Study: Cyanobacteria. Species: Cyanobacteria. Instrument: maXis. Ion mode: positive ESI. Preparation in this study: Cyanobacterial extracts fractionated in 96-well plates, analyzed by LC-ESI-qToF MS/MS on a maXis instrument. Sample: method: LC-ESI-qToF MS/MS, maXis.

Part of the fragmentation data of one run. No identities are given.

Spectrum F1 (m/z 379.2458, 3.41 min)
118.034  94 / 125.019  70 / 134.066  66 / 137.056  62 / 149.093  67 / 151.112  67 / 163.003  63 / 175.055  67 / 201.066  62 / 220.938  76 / 221.023  72 / 221.097  69 / 221.121  80 / 223.078  88 / 235.275  70 / 309.139  72 / 316.118  74 / 321.099  79 / 321.192  95 / 339.143  65 / 341.206  67 / 345.156  67 / 345.197  98 / 363.308  65 / 377.051  66 / 377.189  66 / 377.228  150 / 379.246  999

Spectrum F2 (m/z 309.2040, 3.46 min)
51.942  71 / 109.064  71 / 119.046  72 / 125.061  84 / 128.951  76 / 129.069  69 / 137.975  95 / 138.097  68 / 147.111  71 / 159.118  72 / 159.968  71 / 161.148  82 / 163.107  126 / 173.093  99 / 189.108  106 / 191.102  71 / 199.066  71 / 206.066  90 / 211.082  72 / 215.176  68 / 225.167  109 / 229.193  69 / 236.145  71 / 255.175  72 / 271.168  80 / 289.180  252 / 290.189  79 / 309.202  999

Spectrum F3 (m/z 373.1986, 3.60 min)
103.048  55 / 113.068  69 / 129.072  53 / 165.024  55 / 179.112  57 / 180.078  60 / 195.101  52 / 221.153  54 / 231.085  69 / 237.061  63 / 247.092  81 / 255.141  50 / 258.192  52 / 268.138  55 / 268.166  50 / 268.325  50 / 273.181  52 / 275.204  68 / 306.952  50 / 314.177  56 / 318.163  65 / 329.220  55 / 345.092  52 / 348.900  60 / 351.141  56 / 355.199  57 / 371.183  133 / 373.197  999

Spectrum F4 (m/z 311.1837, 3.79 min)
46.051  63 / 109.101  75 / 136.053  93 / 137.018  157 / 159.115  61 / 176.152  70 / 190.129  61 / 194.082  60 / 209.079  69 / 221.152  170 / 224.170  57 / 230.246  57 / 235.134  67 / 235.161  87 / 236.161  61 / 239.162  67 / 248.171  67 / 261.151  115 / 262.156  60 / 263.166  105 / 267.149  64 / 272.870  57 / 273.906  84 / 279.152  63 / 288.937  97 / 293.172  61 / 309.124  87 / 311.180  999

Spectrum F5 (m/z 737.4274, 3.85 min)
323.216  247 / 325.233  43 / 437.192  999 / 438.195  253 / 439.195  66 / 513.626  21

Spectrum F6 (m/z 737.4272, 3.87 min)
187.032  23 / 205.104  22 / 280.025  21 / 323.216  150 / 324.227  39 / 437.128  26 / 437.190  999 / 438.195  215 / 438.258  22 / 439.200  40 / 440.199  25

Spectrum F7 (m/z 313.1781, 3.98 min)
93.068  49 / 101.003  40 / 137.023  39 / 151.073  47 / 153.093  46 / 154.983  38 / 180.198  36 / 193.122  48 / 197.981  46 / 212.201  185 / 213.205  64 / 214.200  42 / 214.929  37 / 221.147  38 / 223.763  44 / 224.949  42 / 232.138  36 / 234.181  999 / 235.184  147 / 249.146  101 / 253.181  39 / 267.023  42 / 275.213  36 / 288.923  37 / 295.162  161 / 295.222  38 / 311.164  72 / 313.175  701

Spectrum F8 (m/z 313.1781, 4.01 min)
101.001  65 / 129.067  71 / 131.085  64 / 134.098  129 / 169.100  73 / 171.111  95 / 173.091  73 / 183.069  70 / 190.127  79 / 191.083  67 / 195.049  67 / 222.113  65 / 226.951  73 / 234.180  743 / 235.181  174 / 236.914  67 / 237.150  65 / 249.143  103 / 251.065  76 / 257.978  65 / 275.130  77 / 295.161  276 / 297.179  153 / 297.290  85 / 299.187  68 / 311.162  242 / 311.264  67 / 313.175  999

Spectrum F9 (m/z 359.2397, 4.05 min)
102.115  77 / 124.997  62 / 141.072  82 / 145.100  163 / 147.082  81 / 151.070  61 / 161.098  55 / 163.079  59 / 168.053  54 / 172.087  55 / 172.121  71 / 179.062  55 / 182.095  59 / 196.098  66 / 197.131  55 / 203.077  55 / 217.005  57 / 219.107  65 / 233.015  61 / 240.196  61 / 245.193  55 / 251.157  71 / 255.093  59 / 283.165  57 / 301.105  74 / 309.143  67 / 357.203  420 / 359.240  999

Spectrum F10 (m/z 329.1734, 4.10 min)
121.025  106 / 122.030  40 / 125.829  24 / 148.044  32 / 151.080  25 / 159.116  34 / 161.058  30 / 162.062  73 / 186.065  22 / 188.081  26 / 201.088  403 / 202.090  60 / 228.080  24 / 242.127  999 / 243.132  43 / 253.160  28 / 255.131  44 / 259.130  37 / 260.136  32 / 275.117  24 / 281.132  23 / 283.129  310 / 284.132  39 / 293.138  23 / 311.159  32 / 327.136  34 / 327.161  51 / 329.171  197

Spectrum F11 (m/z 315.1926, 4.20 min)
46.965  42 / 107.921  60 / 109.097  95 / 122.095  52 / 129.074  45 / 133.100  74 / 146.102  56 / 160.110  42 / 170.092  43 / 186.130  42 / 187.150  42 / 193.123  52 / 195.110  47 / 201.006  42 / 206.129  55 / 230.126  52 / 234.211  44 / 237.880  54 / 251.974  47 / 257.157  44 / 270.911  43 / 275.207  53 / 292.178  48 / 295.168  154 / 296.179  55 / 297.181  206 / 313.177  340 / 315.192  999

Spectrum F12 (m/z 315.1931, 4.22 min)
60.022  79 / 109.103  85 / 122.092  61 / 131.086  78 / 151.038  61 / 159.075  82 / 166.134  67 / 176.983  69 / 185.137  67 / 203.185  82 / 205.065  81 / 228.191  79 / 229.148  70 / 232.020  64 / 235.180  60 / 237.113  76 / 249.148  123 / 255.166  61 / 271.163  63 / 273.187  155 / 275.201  85 / 278.904  60 / 283.054  79 / 285.137  60 / 296.183  61 / 297.185  182 / 313.174  205 / 315.191  999

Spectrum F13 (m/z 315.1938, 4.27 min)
97.070  74 / 105.071  85 / 132.087  67 / 133.100  76 / 139.036  86 / 140.146  68 / 147.988  74 / 153.085  73 / 154.995  77 / 167.032  76 / 187.155  89 / 198.994  67 / 206.126  70 / 219.030  70 / 222.107  68 / 230.159  68 / 233.152  80 / 235.184  109 / 237.135  70 / 247.054  68 / 251.169  77 / 267.166  91 / 275.194  91 / 295.167  224 / 297.180  159 / 297.908  86 / 313.174  757 / 315.192  999

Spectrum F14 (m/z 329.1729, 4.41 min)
121.022  71 / 141.078  41 / 147.039  38 / 161.052  51 / 162.063  230 / 163.033  51 / 173.092  164 / 179.068  39 / 191.068  79 / 202.096  44 / 203.066  999 / 203.103  144 / 204.072  129 / 204.114  63 / 243.098  199 / 244.142  240 / 246.119  48 / 256.158  40 / 271.178  52 / 283.129  125 / 285.145  549 / 286.148  63 / 288.194  95 / 289.196  50 / 313.177  107 / 314.184  41 / 327.135  58 / 329.170  316

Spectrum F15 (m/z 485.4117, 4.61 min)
105.069  136 / 122.094  183 / 124.091  45 / 133.100  38 / 141.027  31 / 145.028  35 / 148.074  57 / 156.137  48 / 163.985  35 / 176.028  41 / 185.221  45 / 198.130  31 / 213.940  37 / 226.216  810 / 227.220  182 / 251.138  31 / 258.275  37 / 259.075  31 / 260.199  999 / 261.202  247 / 262.209  55 / 271.173  38 / 275.212  38 / 277.216  33 / 321.167  35 / 365.218  34 / 388.888  32 / 403.147  34

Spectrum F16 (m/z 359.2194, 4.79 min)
93.066  54 / 98.892  50 / 128.965  93 / 139.074  61 / 157.093  58 / 193.075  55 / 203.134  73 / 218.162  72 / 233.179  58 / 240.117  65 / 240.920  57 / 248.198  145 / 260.197  90 / 261.204  51 / 279.196  84 / 282.182  362 / 283.194  95 / 289.147  54 / 294.168  54 / 308.265  52 / 308.821  62 / 340.151  62 / 341.118  68 / 342.085  55 / 357.170  61 / 357.203  236 / 357.247  61 / 359.218  999

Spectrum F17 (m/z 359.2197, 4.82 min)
66.893  58 / 133.116  67 / 135.050  58 / 149.134  48 / 161.098  48 / 181.087  55 / 220.931  49 / 221.079  49 / 221.162  51 / 248.204  109 / 253.246  50 / 261.204  69 / 275.173  52 / 276.052  53 / 282.050  57 / 282.183  584 / 283.184  127 / 307.943  53 / 311.952  50 / 314.210  89 / 321.177  49 / 328.264  52 / 341.211  59 / 347.118  74 / 349.183  58 / 357.203  150 / 357.249  49 / 359.219  999

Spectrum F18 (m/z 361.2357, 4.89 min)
124.119  30 / 145.102  31 / 165.060  36 / 193.141  28 / 205.096  27 / 218.862  26 / 222.181  28 / 239.272  38 / 245.114  28 / 247.138  28 / 248.200  31 / 253.201  34 / 260.210  32 / 265.065  27 / 271.183  31 / 282.182  197 / 283.191  32 / 287.118  28 / 293.199  27 / 298.110  27 / 309.142  26 / 323.220  28 / 325.206  28 / 331.065  41 / 331.996  29 / 335.137  28 / 359.218  373 / 361.234  999

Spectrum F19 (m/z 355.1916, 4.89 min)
93.068  86 / 127.884  72 / 154.072  64 / 155.062  66 / 184.039  59 / 189.170  64 / 201.167  64 / 211.143  61 / 215.135  61 / 217.113  64 / 224.081  70 / 227.061  77 / 243.115  62 / 265.075  67 / 268.136  150 / 293.189  70 / 301.224  77 / 311.200  69 / 315.145  62 / 319.221  69 / 325.183  285 / 327.201  72 / 333.677  82 / 335.152  66 / 337.166  66 / 339.197  78 / 353.272  70 / 355.190  999

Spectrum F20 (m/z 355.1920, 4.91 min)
145.065  25 / 149.057  36 / 150.057  20 / 176.147  31 / 181.051  19 / 181.121  20 / 183.041  22 / 186.062  19 / 198.093  24 / 204.873  23 / 211.134  19 / 212.116  22 / 216.946  20 / 227.090  21 / 241.921  22 / 249.141  19 / 261.185  28 / 268.138  23 / 290.116  24 / 310.133  21 / 311.182  20 / 325.180  110 / 326.182  45 / 327.180  29 / 335.159  47 / 352.907  20 / 353.167  32 / 355.189  999

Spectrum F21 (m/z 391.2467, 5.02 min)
128.976  65 / 148.076  68 / 151.004  70 / 161.065  80 / 177.120  87 / 209.075  85 / 211.065  72 / 235.133  268 / 237.067  77 / 241.191  85 / 253.135  84 / 273.120  102 / 289.177  63 / 292.188  92 / 295.104  84 / 297.137  73 / 299.204  68 / 308.037  78 / 331.166  75 / 333.194  75 / 339.109  77 / 347.188  70 / 359.213  68 / 361.227  66 / 371.306  68 / 389.132  72 / 389.233  177 / 391.246  999

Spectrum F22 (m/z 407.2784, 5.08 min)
138.090  60 / 165.050  72 / 167.040  60 / 203.029  82 / 207.096  66 / 219.027  66 / 219.130  63 / 234.159  72 / 242.922  74 / 274.084  66 / 287.162  136 / 309.153  66 / 309.200  117 / 315.193  111 / 324.223  62 / 331.153  114 / 331.192  92 / 332.185  63 / 333.205  228 / 335.093  71 / 363.170  65 / 367.149  69 / 368.145  68 / 371.214  63 / 404.274  62 / 405.231  63 / 405.261  80 / 407.272  999

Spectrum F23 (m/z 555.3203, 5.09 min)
125.102  69 / 169.143  62 / 175.028  69 / 179.091  62 / 195.129  56 / 233.103  53 / 235.128  58 / 244.255  56 / 247.169  53 / 261.088  47 / 261.197  47 / 263.110  52 / 266.077  63 / 277.220  57 / 287.117  51 / 289.151  999 / 290.156  112 / 303.242  59 / 307.166  133 / 315.187  52 / 332.185  48 / 333.207  72 / 368.114  54 / 416.284  51 / 522.374  61 / 536.244  52 / 551.366  58 / 553.284  52

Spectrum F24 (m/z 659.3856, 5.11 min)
93.070  123 / 199.034  136 / 211.064  153 / 223.066  395 / 229.040  123 / 229.076  245 / 239.091  173 / 250.085  123 / 251.097  136 / 287.112  132 / 297.094  169 / 307.127  130 / 309.134  150 / 331.157  532 / 332.161  176 / 335.159  139 / 345.115  143 / 349.166  999 / 350.172  224 / 351.146  162 / 355.181  130 / 365.153  190 / 367.175  259 / 368.180  169 / 391.238  199 / 392.254  143 / 393.223  150 / 659.381  148

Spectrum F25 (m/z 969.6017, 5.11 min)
229.077  168 / 230.079  119 / 241.071  97 / 247.085  156 / 251.092  132 / 269.104  163 / 291.126  402 / 292.130  142 / 309.137  247 / 325.126  100 / 331.157  715 / 332.161  217 / 337.173  191 / 349.167  999 / 350.171  231 / 355.184  148 / 367.180  382 / 395.161  94 / 423.201  118 / 503.267  177 / 515.310  91 / 543.291  112 / 583.339  94 / 623.362  113 / 641.370  156 / 642.372  94 / 659.385  149 / 663.383  142

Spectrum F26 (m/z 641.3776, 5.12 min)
206.127  75 / 207.098  252 / 208.101  63 / 245.149  20 / 247.129  67 / 287.160  131 / 288.163  26 / 315.191  147 / 331.161  30 / 331.186  25 / 333.203  999 / 334.206  229 / 335.212  28 / 349.170  35

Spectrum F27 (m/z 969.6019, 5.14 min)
221.084  109 / 223.060  97 / 235.097  103 / 241.073  95 / 247.091  131 / 257.113  105 / 259.082  104 / 269.107  278 / 287.114  154 / 291.128  394 / 309.133  274 / 331.156  439 / 332.157  126 / 349.168  999 / 350.169  216 / 351.157  134 / 355.182  126 / 367.178  425 / 424.209  108 / 435.198  112 / 503.269  123 / 515.263  126 / 543.299  212 / 544.310  100 / 623.363  138 / 641.369  207 / 642.371  140 / 659.380  165

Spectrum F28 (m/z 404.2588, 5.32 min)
116.925  68 / 193.905  57 / 194.163  65 / 221.073  57 / 256.126  67 / 256.761  64 / 261.084  75 / 267.071  68 / 278.152  58 / 283.147  67 / 294.140  68 / 305.256  72 / 308.107  62 / 329.165  71 / 337.089  67 / 340.260  67 / 356.205  64 / 362.700  80 / 368.144  59 / 368.213  59 / 376.181  70 / 378.191  71 / 388.283  62 / 400.178  64 / 402.087  59 / 402.251  168 / 402.305  68 / 404.259  999

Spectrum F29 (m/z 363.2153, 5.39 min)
105.070  91 / 109.107  53 / 149.090  54 / 151.086  45 / 153.090  53 / 158.902  66 / 162.982  56 / 169.123  60 / 237.079  70 / 263.169  63 / 275.110  76 / 302.201  67 / 307.081  69 / 318.880  63 / 331.184  59 / 360.977  60 / 361.164  62 / 361.232  654 / 363.212  999

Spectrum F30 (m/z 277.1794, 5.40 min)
90.941  539 / 111.114  421 / 119.080  372 / 121.026  411 / 129.071  382 / 133.099  862 / 134.100  372 / 135.077  431 / 135.115  372 / 145.097  666 / 147.114  431 / 152.077  548 / 159.120  568 / 167.107  519 / 170.079  529 / 179.107  539 / 182.022  441 / 195.139  519 / 198.099  421 / 215.176  411 / 224.144  372 / 227.062  500 / 234.945  460 / 235.176  431 / 240.182  401 / 258.192  372 / 275.199  999 / 277.177  862

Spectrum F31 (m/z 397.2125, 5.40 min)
121.061  68 / 129.073  84 / 133.097  153 / 159.088  156 / 188.024  76 / 203.145  80 / 213.166  69 / 227.092  69 / 256.184  76 / 275.202  68 / 285.056  78 / 320.227  108 / 331.157  84 / 341.220  69 / 347.128  69 / 361.234  999 / 362.232  100 / 363.121  89 / 363.243  100 / 364.199  71 / 365.253  149 / 367.175  76 / 377.170  71 / 379.195  92 / 384.227  85 / 395.236  69 / 395.379  71 / 397.215  94

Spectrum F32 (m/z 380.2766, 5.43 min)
95.087  97 / 108.945  92 / 122.061  88 / 131.084  95 / 135.117  142 / 165.109  90 / 206.113  146 / 252.107  88 / 263.131  284 / 275.163  125 / 276.168  97 / 279.191  999 / 280.195  368 / 281.202  99 / 295.157  191 / 299.142  113 / 301.171  179 / 313.164  210 / 314.171  136 / 318.274  493 / 319.283  158 / 329.228  92 / 330.234  140 / 331.175  113 / 332.263  90 / 347.162  103 / 362.262  497 / 380.271  547

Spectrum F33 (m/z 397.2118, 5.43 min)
159.018  102 / 159.090  106 / 165.050  81 / 173.062  83 / 180.987  77 / 183.112  73 / 268.042  106 / 278.092  162 / 282.157  73 / 295.162  91 / 301.172  179 / 306.238  95 / 313.133  75 / 315.113  89 / 328.124  85 / 340.221  87 / 347.127  73 / 359.146  75 / 361.234  999 / 362.243  300 / 363.241  162 / 364.250  110 / 366.262  75 / 374.138  89 / 376.881  85 / 378.153  97 / 395.217  104 / 395.248  75

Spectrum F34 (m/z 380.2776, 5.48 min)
151.095  78 / 165.112  86 / 179.150  79 / 181.106  78 / 185.146  78 / 189.159  87 / 203.117  86 / 206.115  304 / 255.166  76 / 263.135  105 / 275.160  84 / 278.166  78 / 279.192  999 / 280.195  412 / 281.197  84 / 291.220  78 / 295.152  119 / 304.211  79 / 313.169  81 / 318.280  95 / 330.238  346 / 331.242  105 / 341.162  78 / 348.245  128 / 353.140  79 / 362.268  444 / 363.273  106 / 380.275  688

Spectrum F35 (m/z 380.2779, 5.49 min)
149.086  83 / 167.167  64 / 171.114  67 / 206.113  284 / 207.123  115 / 209.148  64 / 251.132  64 / 255.144  114 / 274.171  64 / 279.192  918 / 280.198  131 / 281.142  64 / 281.196  85 / 295.154  71 / 296.156  64 / 309.084  83 / 313.170  86 / 314.164  61 / 318.278  95 / 330.243  407 / 347.233  61 / 348.250  118 / 362.186  79 / 362.265  519 / 363.275  105 / 364.263  96 / 378.267  61 / 380.274  999

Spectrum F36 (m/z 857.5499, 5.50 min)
281.152  23 / 295.156  171 / 296.161  53 / 301.175  999 / 302.178  181 / 303.180  24 / 309.133  25 / 313.168  246 / 314.172  33 / 315.168  21 / 320.262  21 / 331.180  77 / 342.207  26 / 343.099  23 / 349.170  39 / 367.177  22 / 547.329  26 / 551.361  243 / 552.366  57 / 579.359  62 / 580.366  37 / 585.344  43 / 587.361  67 / 588.362  23 / 605.365  47 / 606.359  22 / 857.545  316

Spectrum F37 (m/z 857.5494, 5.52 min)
295.158  83 / 301.173  999 / 302.177  175 / 303.180  20 / 313.166  143 / 331.173  37 / 349.164  38 / 467.260  24 / 551.360  136 / 552.365  43 / 573.345  22 / 579.360  136 / 580.357  37 / 585.341  21 / 587.359  43 / 605.367  38 / 857.547  317

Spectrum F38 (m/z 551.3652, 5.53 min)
251.132  9 / 263.131  154 / 264.134  27 / 265.139  9 / 269.142  12 / 275.199  7 / 281.141  139 / 282.143  19 / 283.156  9 / 293.210  7 / 295.157  245 / 296.159  46 / 297.157  8 / 299.152  48 / 300.155  10 / 301.173  17 / 313.167  290 / 314.170  50 / 315.173  7 / 317.158  9 / 331.178  78 / 332.182  12 / 519.334  7 / 523.357  8 / 537.368  18 / 551.363  999

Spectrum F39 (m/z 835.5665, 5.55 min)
301.174  999 / 302.176  147 / 313.166  21 / 551.367  24 / 579.359  768 / 580.360  174 / 581.363  92

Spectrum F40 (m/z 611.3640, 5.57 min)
141.028  66 / 151.085  75 / 181.030  61 / 190.094  74 / 191.069  156 / 202.091  61 / 213.126  115 / 214.124  60 / 217.061  75 / 230.122  60 / 231.056  78 / 231.099  226 / 234.138  59 / 239.116  60 / 279.191  999 / 280.196  173 / 300.149  68 / 301.173  464 / 302.177  74 / 339.188  194 / 340.194  99 / 355.173  98 / 356.172  63 / 357.203  982 / 358.209  204 / 359.223  179 / 391.172  77 / 611.362  109

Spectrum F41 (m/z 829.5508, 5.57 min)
200.079  46 / 226.058  46 / 271.130  44 / 294.151  43 / 296.189  50 / 301.174  233 / 302.174  58 / 322.173  44 / 358.283  40 / 362.269  40 / 384.243  46 / 387.990  44 / 437.216  40 / 439.274  46 / 456.889  41 / 470.290  40 / 471.313  42 / 476.269  44 / 551.366  58 / 571.338  49 / 573.342  999 / 573.981  43 / 574.350  394 / 575.342  76 / 576.344  46 / 579.363  296 / 591.356  44 / 689.342  48

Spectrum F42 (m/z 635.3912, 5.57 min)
125.093  61 / 201.050  74 / 205.014  62 / 206.113  171 / 248.169  75 / 250.158  67 / 279.197  118 / 288.187  65 / 299.115  86 / 301.173  907 / 302.179  183 / 325.161  60 / 330.236  139 / 330.287  61 / 346.280  78 / 358.336  78 / 362.173  104 / 362.262  79 / 364.283  70 / 376.268  70 / 377.173  64 / 379.184  313 / 380.277  999 / 381.279  352 / 382.276  122 / 555.342  70 / 597.361  62 / 633.357  70

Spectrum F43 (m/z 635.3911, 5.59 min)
169.107  48 / 172.046  49 / 201.051  56 / 206.115  117 / 207.119  74 / 278.216  59 / 279.189  51 / 301.172  552 / 302.177  100 / 303.170  55 / 306.095  51 / 330.241  112 / 332.259  127 / 341.114  54 / 348.251  73 / 361.168  89 / 362.170  93 / 362.263  123 / 363.269  57 / 377.179  67 / 379.186  235 / 379.247  48 / 380.275  999 / 381.278  256 / 382.281  73 / 490.235  62 / 573.350  125 / 635.398  120

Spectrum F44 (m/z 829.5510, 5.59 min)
135.077  62 / 287.181  55 / 293.206  70 / 299.197  58 / 301.173  452 / 302.179  53 / 309.174  62 / 311.154  56 / 331.181  53 / 381.263  59 / 438.235  55 / 441.262  77 / 442.295  61 / 446.289  58 / 461.251  70 / 474.247  53 / 477.268  68 / 492.158  76 / 561.357  55 / 573.343  999 / 574.276  53 / 574.346  376 / 575.302  53 / 575.344  205 / 576.337  120 / 579.361  190 / 770.841  56 / 827.334  61

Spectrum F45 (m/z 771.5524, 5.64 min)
131.957  55 / 142.057  68 / 164.105  56 / 199.096  131 / 206.120  143 / 240.095  167 / 313.173  50 / 316.258  74 / 330.241  52 / 362.233  50 / 362.267  63 / 364.220  107 / 366.238  74 / 367.237  72 / 380.270  680 / 381.272  177 / 383.237  68 / 387.292  51 / 396.248  233 / 397.251  57 / 398.263  68 / 414.260  999 / 415.262  165 / 416.257  89 / 517.066  51 / 639.095  50 / 690.268  50 / 757.396  62

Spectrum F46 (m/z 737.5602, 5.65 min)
105.939  51 / 123.022  47 / 136.072  50 / 206.112  123 / 207.119  87 / 282.146  72 / 301.175  48 / 316.258  71 / 330.242  102 / 332.256  65 / 346.203  47 / 362.265  240 / 363.247  236 / 364.243  51 / 379.188  47 / 380.272  999 / 381.276  185 / 382.282  61 / 385.237  55 / 396.250  205 / 397.252  74 / 398.261  91 / 417.691  47 / 477.174  45 / 481.241  64 / 684.439  55 / 708.400  57 / 735.417  92

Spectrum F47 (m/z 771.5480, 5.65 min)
111.043  26 / 142.060  37 / 179.137  34 / 199.094  71 / 200.099  31 / 240.099  52 / 332.245  42 / 340.790  28 / 362.264  52 / 363.264  30 / 364.226  27 / 364.268  28 / 365.223  32 / 366.232  31 / 378.242  29 / 380.270  563 / 381.277  171 / 382.263  34 / 384.253  40 / 396.249  130 / 397.251  84 / 398.260  83 / 409.292  32 / 414.260  999 / 415.264  218 / 416.262  96 / 441.291  27 / 551.371  26

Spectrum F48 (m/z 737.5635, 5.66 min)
109.049  51 / 133.107  66 / 179.144  131 / 206.112  198 / 260.207  50 / 282.154  79 / 289.242  50 / 314.162  50 / 316.253  140 / 330.241  132 / 332.259  99 / 359.229  56 / 362.266  112 / 363.254  188 / 364.261  69 / 377.867  56 / 379.238  54 / 380.095  51 / 380.273  999 / 381.275  298 / 382.211  60 / 382.266  60 / 394.270  51 / 396.248  364 / 397.252  144 / 398.265  183 / 399.267  75 / 675.309  55

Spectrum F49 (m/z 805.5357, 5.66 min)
179.134  55 / 198.087  66 / 199.097  210 / 231.079  79 / 240.098  96 / 254.114  65 / 263.133  102 / 279.190  56 / 295.158  597 / 297.163  59 / 313.168  430 / 313.206  66 / 326.158  53 / 331.178  92 / 336.180  56 / 362.284  61 / 364.223  78 / 385.199  72 / 396.250  88 / 414.261  769 / 415.263  228 / 416.265  71 / 430.250  88 / 448.247  60 / 492.304  58 / 507.452  55 / 551.363  999 / 552.365  282

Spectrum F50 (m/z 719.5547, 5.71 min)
165.107  86 / 207.131  81 / 221.148  75 / 235.120  86 / 260.154  127 / 275.156  77 / 301.170  118 / 316.255  162 / 339.206  81 / 353.342  86 / 359.219  132 / 361.234  569 / 362.266  999 / 363.254  367 / 364.256  290 / 364.281  367 / 365.270  86 / 380.273  542 / 381.280  411 / 382.283  125 / 383.269  77 / 384.271  75 / 385.305  77 / 550.176  84 / 607.254  88 / 651.300  81 / 674.328  75 / 716.407  86

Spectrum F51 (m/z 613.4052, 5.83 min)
157.101  64 / 179.139  76 / 193.097  66 / 195.116  71 / 207.089  111 / 223.144  69 / 257.119  87 / 260.063  78 / 269.141  71 / 277.168  76 / 279.193  118 / 280.208  66 / 282.197  71 / 297.232  66 / 301.174  999 / 302.179  175 / 303.149  90 / 317.209  303 / 339.191  75 / 341.199  92 / 357.201  146 / 359.218  179 / 362.284  69 / 423.221  78 / 453.174  68 / 575.387  66 / 607.214  68 / 611.488  80
